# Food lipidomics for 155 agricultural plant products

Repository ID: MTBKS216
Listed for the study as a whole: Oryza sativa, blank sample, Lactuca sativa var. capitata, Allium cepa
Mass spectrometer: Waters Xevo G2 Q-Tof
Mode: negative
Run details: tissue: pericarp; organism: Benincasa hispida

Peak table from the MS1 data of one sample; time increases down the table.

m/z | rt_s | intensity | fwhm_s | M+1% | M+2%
199.807 | 11 | 5.0e2 | 3 | - | -
169.052 | 11 | 1.9e2 | 2 | - | -
134.863 | 11 | 1.7e2 | 2 | - | -
261.896 | 11 | 4.0e2 | 4 | - | -
100.935 | 11 | 2.0e2 | 4 | - | -
297.872 | 11 | 2.0e2 | 2 | - | -
137.009 | 11 | 2.8e2 | 2 | - | -
206.974 | 12 | 4.6e2 | 2 | - | -
322.718 | 12 | 2.4e2 | 5 | - | -
109.044 | 12 | 5.9e2 | 3 | - | -
261.892 | 12 | 2.3e2 | 3 | - | -
168.891 | 13 | 3.8e2 | 4 | - | -
167.875 | 13 | 2.7e2 | 3 | - | -
187.865 | 13 | 4.7e2 | 2 | - | -
134.032 | 13 | 2.6e2 | 1 | - | -
127.872 | 13 | 1.8e2 | 1 | - | -
210.951 | 13 | 5.6e2 | 1 | - | -
134.866 | 13 | 3.2e2 | 3 | - | -
189.859 | 13 | 3.0e2 | 1 | - | -
143.867 | 13 | 2.4e2 | 3 | - | -
170.884 | 13 | 2.0e2 | 2 | - | -
121.039 | 13 | 2.8e2 | 6 | - | -
107.026 | 13 | 2.7e2 | 2 | - | -
330.050 | 14 | 4.2e2 | 2 | - | -
168.990 | 14 | 3.4e2 | 6 | - | -
217.031 | 14 | 2.5e2 | 2 | - | -
110.037 | 14 | 2.2e2 | 3 | - | -
106.041 | 14 | 2.2e2 | 3 | - | -
145.949 | 14 | 2.1e2 | 3 | - | -
149.045 | 15 | 6.2e2 | 4 | - | -
158.978 | 15 | 3.6e2 | 9 | - | -
128.035 | 15 | 2.8e2 | 6 | - | -
177.040 | 15 | 2.1e2 | 2 | - | -
180.064 | 17 | 5.8e2 | 6 | - | -
191.022 | 18 | 5.9e2 | 7 | - | -
137.010 | 18 | 3.2e2 | 9 | - | -
100.015 | 18 | 2.8e2 | 6 | - | -
134.047 | 18 | 2.0e2 | 7 | - | -
254.016 | 20 | 5.6e2 | 7 | - | -
134.036 | 20 | 3.1e2 | 4 | - | -
